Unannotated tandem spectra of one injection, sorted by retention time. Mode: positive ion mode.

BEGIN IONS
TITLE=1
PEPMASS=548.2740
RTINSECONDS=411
344.2170 100
476.2975 85
308.1478 83
194.0778 60
380.1661 54
458.2896 47
252.1201 31
281.0971 28
227.0860 27
345.2209 25
477.2920 25
309.1482 23
126.0891 21
381.1676 21
324.1454 21
530.3034 21
459.2830 20
344.0664 19
138.0578 17
325.1512 17
176.0677 17
397.3223 15
224.0998 14
248.2147 14
385.2447 14
308.2464 13
531.3157 13
195.0976 13
END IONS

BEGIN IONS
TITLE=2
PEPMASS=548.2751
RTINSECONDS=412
308.1465 100
476.2951 58
380.1667 53
344.2207 46
194.0793 34
458.2890 23
324.1418 22
309.1486 17
477.2954 17
459.2909 17
362.2255 15
381.1706 15
530.3089 13
345.2204 12
460.2961 10
531.3163 10
546.3900 9
176.0694 8
252.1196 8
227.0899 8
126.0868 7
382.1630 7
546.2969 7
322.1272 6
346.2249 6
281.1023 6
164.0318 6
397.1320 5
END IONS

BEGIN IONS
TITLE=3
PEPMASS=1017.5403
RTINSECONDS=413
548.3201 100
492.2894 73
549.3240 43
493.2973 19
550.3279 16
494.3055 12
476.3171 11
442.2471 10
508.3353 10
381.1631 9
436.2428 9
392.9562 8
380.1619 8
328.2005 7
593.3393 7
238.2182 7
458.7320 7
343.8635 7
514.2872 7
942.9483 7
471.3256 7
509.3451 7
629.4059 7
946.4155 7
1005.6119 7
324.1439 7
655.2849 7
528.3424 6
END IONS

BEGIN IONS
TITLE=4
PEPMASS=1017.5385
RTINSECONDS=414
548.3188 100
549.3202 64
492.2933 57
380.1659 20
493.2916 18
550.3187 17
514.2747 15
570.3021 11
499.3017 11
508.3268 10
324.1406 9
486.5505 9
443.2597 8
478.3213 8
497.2589 7
549.2610 7
937.4952 7
664.8284 7
265.9583 7
477.2863 7
499.2617 7
510.3518 7
545.2398 7
764.3054 7
655.7490 7
456.8891 7
528.3557 7
551.3286 6
END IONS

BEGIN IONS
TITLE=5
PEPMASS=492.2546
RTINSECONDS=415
306.2041 100
420.2726 96
421.2742 25
307.2080 17
288.1947 6
422.2772 5
END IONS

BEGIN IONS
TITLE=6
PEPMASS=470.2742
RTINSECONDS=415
302.1603 100
266.2118 84
238.2164 52
380.2784 39
267.2140 21
303.1638 18
239.2200 14
381.2800 13
116.0695 4
268.2160 4
452.2993 3
304.1664 3
284.2206 3
230.1412 3
169.1549 2
212.1277 2
END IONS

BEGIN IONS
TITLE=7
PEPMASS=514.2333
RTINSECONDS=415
328.1869 100
442.2523 20
329.1910 17
443.2571 9
346.1970 5
226.9474 5
302.1989 4
335.1795 3
477.2777 3
328.1298 3
242.9243 3
309.1102 3
466.1039 3
328.0928 3
346.2365 3
285.2106 3
347.2071 3
354.2152 3
511.2656 3
511.8137 3
163.1578 3
278.1750 3
284.1997 3
330.9929 3
415.8556 3
78.8929 3
302.1643 3
314.1183 3
END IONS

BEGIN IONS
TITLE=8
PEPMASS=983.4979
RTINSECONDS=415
442.2509 100
514.2730 56
515.2799 35
328.1819 28
443.2552 25
582.2702 12
516.2784 11
720.4827 10
731.2028 10
436.2724 9
695.3134 8
492.2950 8
321.1174 8
512.2999 8
886.8873 8
529.1015 7
846.1694 7
239.1867 7
405.8988 7
514.3464 7
859.6434 7
340.1881 7
472.0892 7
601.4266 7
978.5486 7
517.7722 7
610.1625 7
631.0776 7
END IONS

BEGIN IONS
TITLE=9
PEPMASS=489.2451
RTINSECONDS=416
420.2725 100
306.2044 43
421.2775 14
470.3101 8
288.1933 5
307.2091 4
302.1599 4
324.1408 2
471.3088 2
END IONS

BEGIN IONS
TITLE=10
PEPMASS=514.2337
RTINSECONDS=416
328.1880 100
442.2502 31
329.1875 13
302.2013 5
511.2696 5
443.2565 4
470.3108 4
177.0554 4
354.2314 4
370.2808 4
433.9730 4
346.1949 3
314.1639 3
200.8784 3
301.2104 3
321.2277 3
372.2128 3
320.1197 3
298.1863 3
325.9626 3
427.2230 3
368.2125 3
160.0444 3
281.1059 3
326.1889 3
327.9664 3
327.6602 3
349.0927 3
END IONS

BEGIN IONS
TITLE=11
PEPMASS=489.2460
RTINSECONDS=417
420.2713 100
306.2042 40
421.2757 17
470.3120 11
307.2046 6
288.1931 3
471.3150 2
302.1597 2
END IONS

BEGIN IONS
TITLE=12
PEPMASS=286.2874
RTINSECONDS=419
284.3288 100
284.2935 39
268.3103 26
251.0564 25
201.1858 24
232.0436 23
266.8706 22
190.9983 21
269.1832 18
209.1159 18
263.2461 18
220.9302 17
155.0104 16
217.0323 16
161.1259 16
134.8299 15
146.1179 15
241.1011 15
256.0841 15
256.1446 15
269.2942 15
207.0267 15
264.1345 15
176.9733 14
END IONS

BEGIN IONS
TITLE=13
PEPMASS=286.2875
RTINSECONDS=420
284.3298 100
284.2944 68
265.1185 47
273.9075 47
158.9664 45
209.0009 45
195.1338 44
143.9090 42
112.1165 40
164.1554 39
191.1826 37
198.9683 37
243.1785 37
284.2502 37
256.1447 36
220.9330 35
268.2896 34
144.0976 34
247.0252 34
256.3040 34
185.1325 33
270.2190 32
154.1991 31
END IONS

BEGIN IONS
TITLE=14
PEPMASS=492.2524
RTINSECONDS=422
288.9254 100
306.2053 72
420.2718 50
469.6627 50
447.2109 47
460.2676 46
425.1325 43
137.1314 42
425.2023 41
469.1756 41
138.0485 40
307.2090 40
406.2554 40
490.2848 40
197.9202 39
222.9131 38
278.9586 36
370.1699 36
413.2752 36
317.1508 35
267.2121 34
270.9751 34
289.9405 33
388.2263 33
392.2469 33
310.2058 31
402.9059 31
302.1607 31
END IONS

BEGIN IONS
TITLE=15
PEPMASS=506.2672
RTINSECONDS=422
292.1904 100
392.2423 63
406.2590 62
393.2324 40
288.9206 32
222.1415 31
291.1919 30
294.1940 30
409.3450 29
488.3198 29
436.9706 28
280.9225 27
311.1035 27
203.0669 26
442.3018 26
417.1303 24
293.2223 24
252.2053 23
408.2687 23
485.8039 23
292.2215 22
311.8409 22
418.4723 22
END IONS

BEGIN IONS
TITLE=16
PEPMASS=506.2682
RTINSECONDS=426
406.2543 100
292.1857 42
392.2398 39
407.2648 20
504.2975 16
274.1776 12
293.1918 10
304.1989 9
408.2657 8
393.2437 7
223.0945 7
260.1630 6
282.2047 6
311.9395 6
177.1138 6
294.1805 6
127.1526 6
274.2338 6
359.2582 6
173.0833 6
447.9519 6
394.2474 5
278.1764 5
377.3047 5
383.1744 5
418.3098 5
433.3146 5
485.3876 5
END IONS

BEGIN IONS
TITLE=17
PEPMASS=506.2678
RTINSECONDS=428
406.2550 100
292.1866 71
407.2565 30
504.2957 27
392.2422 24
274.1807 15
293.1846 14
414.7686 12
503.3463 11
422.8710 10
300.9203 10
427.2394 10
496.2077 10
171.2063 10
449.7851 9
214.9651 9
429.8547 9
503.3150 9
300.0651 8
306.1891 8
278.1715 8
357.1379 8
279.1612 8
304.2011 8
393.2444 8
465.7729 8
401.1506 8
450.9969 8
END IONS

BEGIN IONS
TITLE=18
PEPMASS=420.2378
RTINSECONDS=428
146.1371 100
282.0807 74
130.0880 70
413.2587 67
257.1104 56
395.0493 55
293.1711 52
387.3603 52
144.1071 51
321.9091 51
360.2505 36
END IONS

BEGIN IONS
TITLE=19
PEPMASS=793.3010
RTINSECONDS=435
351.2968 100
675.8877 95
691.3041 95
543.0538 92
334.1274 90
692.2213 90
693.2732 83
369.9402 81
186.0160 75
779.3392 75
680.8363 73
777.3354 73
120.9857 71
651.8571 68
776.3817 66
197.9677 64
590.8513 64
288.9183 63
626.3929 63
654.4147 61
593.8438 59
607.2612 59
692.3032 51
441.2843 42
END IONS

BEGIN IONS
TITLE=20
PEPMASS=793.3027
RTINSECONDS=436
250.9118 100
337.2297 98
751.9858 86
465.2197 82
325.0728 80
373.1542 80
780.7235 80
158.9641 79
226.9503 79
691.2925 77
371.2427 75
441.2944 75
252.0729 73
422.8061 73
515.8005 73
720.9209 73
765.3953 73
621.3436 71
653.9268 70
692.2952 70
752.7935 70
608.9003 68
307.9710 66
510.9456 66
623.2902 66
749.8596 66
750.4917 66
693.2780 57
END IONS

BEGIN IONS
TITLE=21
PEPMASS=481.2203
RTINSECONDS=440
266.2102 100
238.2164 75
366.2617 49
316.1750 37
264.0122 15
375.2519 14
292.9570 14
367.2174 13
138.0324 13
441.3322 13
239.2362 12
271.6997 12
396.1144 12
436.1523 11
453.1042 11
216.1279 11
270.9689 11
370.7946 11
387.0987 10
466.0786 10
196.8080 10
457.0002 10
479.2927 10
267.2500 8
317.1805 8
END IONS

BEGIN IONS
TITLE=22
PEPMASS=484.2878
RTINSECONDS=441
266.2127 100
316.1765 86
238.2158 59
366.2650 53
317.1765 16
239.2176 16
267.2129 13
116.0734 10
367.2687 10
438.3250 9
198.1134 9
216.1221 9
482.5280 8
384.2710 7
316.2219 6
266.1766 6
439.3182 6
446.1345 5
248.9176 5
368.2699 5
424.1814 5
169.1560 5
463.8172 5
260.9722 4
313.3429 4
347.9228 4
424.2798 4
455.8436 4
END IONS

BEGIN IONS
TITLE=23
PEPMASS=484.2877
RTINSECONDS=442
316.1762 100
266.2116 74
238.2170 51
366.2637 43
267.2157 32
367.2681 18
317.1809 9
239.2161 9
384.2761 8
482.2631 5
438.3208 4
481.2598 4
267.1603 4
395.8767 4
267.1278 3
175.1284 3
265.9066 3
184.2350 3
441.2798 3
171.0894 3
465.3761 3
228.9690 3
309.1873 3
321.9309 3
466.3618 3
245.1466 3
318.1817 3
482.3138 3
END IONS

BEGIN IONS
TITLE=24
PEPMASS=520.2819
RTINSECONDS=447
292.1890 100
406.2565 63
407.2563 53
293.1871 26
406.3155 24
517.3493 22
177.1137 22
199.0975 20
441.3083 20
498.5017 20
105.0316 19
474.3177 18
355.2643 18
385.1668 18
517.2153 18
155.0922 17
358.1765 17
239.2451 16
438.9358 16
491.7859 16
337.1052 15
138.0555 15
265.1509 15
388.8773 15
461.2840 15
515.7864 15
385.3113 14
518.3706 12
END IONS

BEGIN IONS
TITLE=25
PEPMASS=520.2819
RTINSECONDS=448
406.2562 100
292.1878 57
407.2579 26
293.1924 13
138.0509 12
274.1810 10
168.9982 8
475.7966 7
319.0031 7
481.0534 7
404.8212 7
149.0838 7
275.1801 6
277.9361 6
318.8255 6
320.8643 6
337.0250 6
270.3107 6
366.1769 6
483.7845 6
197.2323 6
517.2155 6
269.9673 6
395.8448 6
517.3246 6
247.1473 6
335.2595 6
517.5079 5
END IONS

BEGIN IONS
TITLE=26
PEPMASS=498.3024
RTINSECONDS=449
252.1956 100
344.2068 51
366.2641 43
224.2009 30
345.2084 15
253.1991 11
367.2677 8
225.2038 7
226.9506 6
368.2690 5
270.2101 5
452.3331 5
434.2907 4
230.1411 4
480.3273 4
182.1212 3
325.0798 3
298.2003 3
254.2010 3
362.9480 3
155.1468 3
252.0696 3
365.8191 3
445.8405 3
343.9635 2
364.9445 2
158.9640 2
364.7962 2
END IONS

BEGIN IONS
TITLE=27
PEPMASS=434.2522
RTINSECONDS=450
374.2699 100
432.3004 32
144.1025 31
376.2774 25
432.7297 22
312.9311 20
346.2316 20
397.0768 19
333.0375 18
313.7587 18
127.1503 17
312.2979 17
375.2726 15
END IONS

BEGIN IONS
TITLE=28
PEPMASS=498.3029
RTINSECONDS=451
252.1963 100
344.2073 84
224.2005 43
366.2640 32
345.2085 20
367.2665 17
253.1982 10
116.0734 10
254.2022 6
384.2732 5
225.2032 5
270.2069 5
368.2659 5
452.3363 4
230.1389 3
346.2081 3
480.3320 3
224.2319 3
434.2920 2
352.2892 2
296.0052 2
355.2267 2
453.3145 2
95.0840 2
170.2159 2
343.2256 2
436.2927 2
482.1751 2
END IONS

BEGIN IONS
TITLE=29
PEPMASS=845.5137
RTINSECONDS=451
434.2867 100
435.2892 26
374.2680 10
436.2973 4
428.2371 4
375.2672 3
144.1071 3
314.1760 2
END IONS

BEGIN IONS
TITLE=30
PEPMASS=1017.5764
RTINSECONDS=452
520.3231 100
521.3280 34
522.3354 19
429.2526 8
434.2834 6
610.2904 6
406.2488 6
610.3315 5
428.2380 5
476.6689 5
292.2043 5
983.9321 4
710.1802 4
407.2676 4
435.3024 4
518.3151 4
900.2198 4
519.3483 3
520.5823 3
256.9636 3
1005.5867 3
265.9645 3
292.1805 3
424.8985 3
500.3486 3
518.8406 3
472.4432 3
498.3397 3
END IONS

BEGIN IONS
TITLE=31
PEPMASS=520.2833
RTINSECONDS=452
406.2563 100
292.1886 87
407.2582 32
293.1907 21
274.1789 7
408.2606 5
252.1190 3
275.1824 2
138.0516 2
END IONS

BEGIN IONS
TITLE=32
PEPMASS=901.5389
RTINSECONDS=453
490.3126 100
491.3120 25
492.3208 10
493.3137 5
434.2865 5
520.3127 5
374.2629 4
428.2439 4
642.8711 4
732.8054 4
311.9985 3
346.2395 3
491.3851 3
462.3410 3
490.4914 3
882.0336 3
176.0687 3
226.9379 3
560.8751 3
696.8552 3
336.1788 3
387.9200 3
280.1511 3
357.2353 3
543.3033 3
441.1680 3
472.9099 3
610.3431 3
END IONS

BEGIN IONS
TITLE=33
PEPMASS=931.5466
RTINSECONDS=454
520.3242 100
521.3267 29
406.2546 16
434.2880 9
522.3298 9
407.2523 4
435.2859 3
428.2424 3
498.3349 2
523.3325 2
516.3145 2
522.5839 2
END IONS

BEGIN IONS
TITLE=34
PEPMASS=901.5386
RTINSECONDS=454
490.3120 100
491.3155 37
434.2850 17
280.1508 9
492.3169 7
493.3130 5
294.9380 5
247.0624 5
391.0612 5
493.2467 4
436.2863 4
543.3080 4
177.0711 4
435.2871 4
491.2618 4
690.4626 4
121.0949 4
315.1446 4
684.3960 4
428.2431 4
487.1284 4
541.2927 4
542.2914 4
747.1635 4
281.1623 3
478.7513 3
494.4802 3
644.7946 3
END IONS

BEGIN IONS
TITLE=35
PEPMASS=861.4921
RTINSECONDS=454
450.2605 100
451.2627 30
434.2845 15
435.2904 15
452.2628 15
859.5193 9
453.2625 6
428.2717 5
470.2571 5
447.2725 5
398.9059 4
428.2376 4
445.4239 4
436.3007 4
251.0846 4
455.2653 4
727.8267 4
452.3292 4
374.2664 4
346.9025 4
393.3188 4
762.9407 3
157.8394 3
273.1799 3
448.3123 3
448.4227 3
330.9561 3
520.3166 3
END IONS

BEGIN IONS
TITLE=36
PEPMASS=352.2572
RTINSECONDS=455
144.1021 100
160.1343 43
350.1913 36
110.0908 29
177.1350 28
233.2547 28
295.2803 26
158.9640 25
179.1078 23
191.1799 22
191.1992 22
273.1772 22
209.1955 21
349.3122 21
278.2532 21
313.2902 20
314.2064 20
266.9586 19
306.2346 19
END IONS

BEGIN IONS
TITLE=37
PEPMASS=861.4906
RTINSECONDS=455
450.2617 100
451.2614 33
434.2885 12
453.2659 8
452.2625 7
450.1453 5
450.3383 5
435.2856 5
806.5211 4
216.9416 4
665.7419 4
792.9897 4
430.8992 4
374.2635 4
390.2282 4
400.9118 4
428.2519 4
542.3063 4
859.5577 4
465.2366 3
530.8510 3
242.9274 3
449.2667 3
728.0320 3
823.1096 3
273.1837 3
692.1273 3
447.8760 3
END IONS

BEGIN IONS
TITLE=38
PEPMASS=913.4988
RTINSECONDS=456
434.2868 100
502.2780 22
435.2892 21
352.2841 13
374.2663 11
412.3050 10
353.2912 9
845.5838 8
375.2681 6
344.2107 6
503.2747 5
847.5984 5
498.3386 5
846.5831 5
436.2756 5
288.9894 4
499.3400 4
742.2621 4
866.5345 4
451.2634 4
492.2980 4
654.7916 4
840.2533 4
302.9914 4
362.9290 4
415.3242 4
500.0890 4
817.2750 4
END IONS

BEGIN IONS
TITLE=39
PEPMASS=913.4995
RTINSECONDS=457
434.2867 100
502.2748 34
435.2910 31
436.2935 16
845.5833 14
846.5817 11
503.2747 10
374.2658 8
224.2011 5
352.2782 5
220.9333 5
504.2841 4
435.3625 4
911.5596 4
599.7879 4
450.2663 4
491.8300 4
525.9938 4
847.5774 4
504.3229 4
412.3008 4
428.2476 4
714.8326 4
465.8416 3
492.1168 3
569.1613 3
838.7368 3
896.7673 3
END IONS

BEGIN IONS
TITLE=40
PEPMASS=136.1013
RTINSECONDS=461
121.0871 100
106.0679 24
117.9629 24
120.0835 23
117.1087 22
134.1101 22
122.0933 19
END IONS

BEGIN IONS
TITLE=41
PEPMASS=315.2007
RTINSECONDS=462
313.2113 100
191.1467 42
313.0927 40
182.1129 39
126.0801 37
229.1132 37
245.1493 36
210.9873 35
147.1152 34
209.1198 34
313.2446 34
295.2697 33
275.9024 31
288.2625 31
139.0719 31
256.2592 31
253.1033 30
273.1900 28
144.0928 27
230.8874 27
END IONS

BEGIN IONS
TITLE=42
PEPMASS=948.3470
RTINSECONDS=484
886.4276 100
673.2885 94
749.2981 92
930.4211 90
226.9593 81
848.3488 66
778.2548 62
932.4260 61
887.4151 56
747.3188 54
408.8461 51
847.3658 51
863.9186 51
135.1513 48
655.2855 48
835.8645 48
940.7755 48
749.3350 47
849.2972 44
686.3348 43
320.1662 42
889.4367 42
660.8281 41
462.8622 40
754.8360 40
786.3546 39
811.9713 39
849.3362 39
END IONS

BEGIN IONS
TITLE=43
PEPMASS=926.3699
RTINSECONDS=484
922.0133 100
554.2475 81
908.4217 73
226.9501 60
359.1537 59
924.0197 53
675.3062 52
922.9965 52
756.2639 51
613.3000 46
158.9657 44
677.9752 44
689.3187 44
794.3277 44
877.3988 44
757.2868 43
537.1645 41
631.3424 40
826.3400 37
102.0638 36
508.2236 35
819.7738 35
303.9376 33
656.3096 33
392.1879 33
537.2141 33
619.8326 33
830.4205 33
END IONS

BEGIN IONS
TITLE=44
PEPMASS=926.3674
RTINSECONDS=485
922.0054 100
794.3277 55
876.4098 49
908.4252 48
878.4003 41
826.3543 37
690.3310 34
877.4054 31
651.3271 31
795.3387 30
748.3229 28
172.1578 28
409.2051 28
832.3817 28
277.0799 28
525.1863 28
553.2377 28
756.2770 28
895.4150 28
896.4214 27
657.2938 27
707.3442 27
757.2689 26
391.1863 25
554.2306 23
881.4469 22
269.9835 22
879.4147 22
END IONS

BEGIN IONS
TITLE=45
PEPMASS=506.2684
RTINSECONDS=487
446.2829 100
447.2769 89
504.2720 72
377.2580 66
504.3332 61
216.1226 59
369.2325 52
148.0070 50
296.3032 49
305.1630 49
292.2010 44
361.2101 44
371.1733 44
254.9488 43
437.1959 42
481.1098 41
449.7809 40
503.3173 40
437.2313 39
188.0703 38
365.1951 38
503.8284 38
210.1905 37
216.9268 37
287.1422 37
399.2521 37
175.1044 36
433.7408 36
END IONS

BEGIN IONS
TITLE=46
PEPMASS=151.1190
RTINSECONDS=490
135.1037 100
134.0953 40
136.1090 24
120.0778 14
135.1372 6
134.0685 6
107.0742 6
106.0616 6
104.0469 5
110.0050 5
121.0314 5
132.0809 5
91.0535 4
END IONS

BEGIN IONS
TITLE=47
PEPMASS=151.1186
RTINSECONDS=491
135.1032 100
136.1061 28
134.0990 27
120.0813 22
93.0713 9
149.0181 8
149.0594 8
137.1104 7
91.0517 7
135.0495 7
106.0679 7
132.0971 7
149.1250 6
104.0430 6
111.9648 6
END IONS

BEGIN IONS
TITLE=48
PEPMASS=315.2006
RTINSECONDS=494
313.2084 100
187.1485 44
227.1269 42
300.2028 42
287.8910 38
270.2744 37
171.0293 36
252.8944 36
287.9923 33
293.8936 33
149.0593 31
227.8922 31
255.1680 31
256.0841 31
111.0404 30
171.9516 30
249.9259 30
185.1215 30
272.8843 30
184.8780 27
187.1029 27
233.9842 27
END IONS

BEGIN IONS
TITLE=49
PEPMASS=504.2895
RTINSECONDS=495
280.1525 100
176.0645 50
334.1530 47
183.0988 37
115.9812 28
355.2457 26
367.1788 26
210.9123 25
437.2161 23
462.0150 23
410.1586 23
216.9269 22
347.6817 22
349.1560 22
362.2357 22
443.2061 22
479.7887 21
278.1359 21
486.3083 21
177.1243 20
388.8107 20
453.4467 20
184.1053 20
484.3886 20
344.9604 19
427.3383 19
241.9949 19
284.2403 19
END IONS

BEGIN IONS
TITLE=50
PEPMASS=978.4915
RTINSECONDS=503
448.3037 100
449.3011 19
448.3578 13
426.3255 10
424.9013 9
189.2228 9
158.9659 8
181.0480 8
494.9260 8
602.4735 8
448.4639 8
226.9510 7
242.9200 7
506.8680 7
436.9315 7
693.9786 7
450.3126 7
970.7928 7
660.7845 7
268.9637 6
425.0735 6
425.1022 6
451.3588 6
702.8538 6
852.8459 6
553.2556 6
555.2470 5
END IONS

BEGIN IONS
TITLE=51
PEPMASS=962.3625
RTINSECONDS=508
912.3981 100
833.7901 90
851.2705 89
916.3145 86
349.1861 83
796.9171 81
702.8573 76
158.9627 75
499.1733 75
526.9212 75
657.8453 75
959.9849 75
581.6897 73
876.7440 73
873.7244 70
883.8274 70
792.2791 67
829.3919 67
931.4135 65
576.1791 64
616.2029 64
944.4084 64
762.8054 62
946.0010 62
959.3979 62
447.9101 60
541.0627 60
748.6400 60
END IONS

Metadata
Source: Cyanobacteria
Instrument: maXis
Preparation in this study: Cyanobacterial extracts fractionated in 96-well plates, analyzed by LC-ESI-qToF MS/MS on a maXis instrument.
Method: LC-ESI-qToF MS/MS, maXis
Dataset: Cyanobacteria
